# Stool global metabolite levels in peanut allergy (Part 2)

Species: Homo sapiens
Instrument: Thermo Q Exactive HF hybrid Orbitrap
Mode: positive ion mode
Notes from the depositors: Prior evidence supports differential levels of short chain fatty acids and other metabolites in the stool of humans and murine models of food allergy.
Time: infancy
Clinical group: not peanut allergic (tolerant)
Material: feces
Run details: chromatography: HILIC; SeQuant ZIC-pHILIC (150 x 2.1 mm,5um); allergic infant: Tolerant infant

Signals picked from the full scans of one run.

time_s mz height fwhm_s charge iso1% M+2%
424 289.1291 1.3e5 44 - - -
424 250.1060 1.2e5 14 - - -
424 251.1261 1.1e5 11 - - -
424 398.1436 1.1e5 11 - - -
424 180.0656 1.0e5 18 - - -
424 346.1955 1.0e5 26 - - -
424 245.1370 9.9e4 29 - - -
426 200.0922 5.7e5 16 - - -
426 312.1505 4.1e5 14 - - -
426 230.1026 3.2e5 20 - - -
426 165.0776 1.7e5 12 - - -
426 188.1287 1.7e5 20 - - -
426 830.3416 1.7e5 33 - - -
426 452.2532 1.5e5 24 - - -
426 184.1184 1.4e5 17 - - -
426 136.9879 1.4e5 19 - - -
426 253.1172 1.3e5 32 - - -
426 202.2281 1.2e5 11 - - -
426 201.1232 1.1e5 20 - - -
426 137.0624 1.0e5 15 - - -
427 137.0755 4.8e5 20 1 9 -
427 586.1748 2.2e5 42 - - -
427 136.6655 1.4e5 17 - - -
429 134.0815 3.8e5 24 - - -
429 204.0876 1.9e5 10 - - -
429 178.0727 1.5e5 19 - - -
429 202.1082 1.2e5 12 - - -
430 273.0832 5.3e5 15 - - -
430 231.1345 4.0e5 19 1 13 -
430 213.0989 2.6e5 30 - - -
430 253.1283 1.8e5 43 - - -
430 120.0660 1.5e5 31 - - -
430 230.1127 1.5e5 15 - - -
430 274.1571 1.4e5 15 - - -
430 253.1194 1.2e5 29 - - -
430 155.0454 1.0e5 5 - - -
431 273.0850 5.9e5 13 - - -
431 295.0673 5.6e5 14 1 10 -
431 451.2453 5.2e5 23 1 25 -
431 148.0608 2.7e5 23 - - -
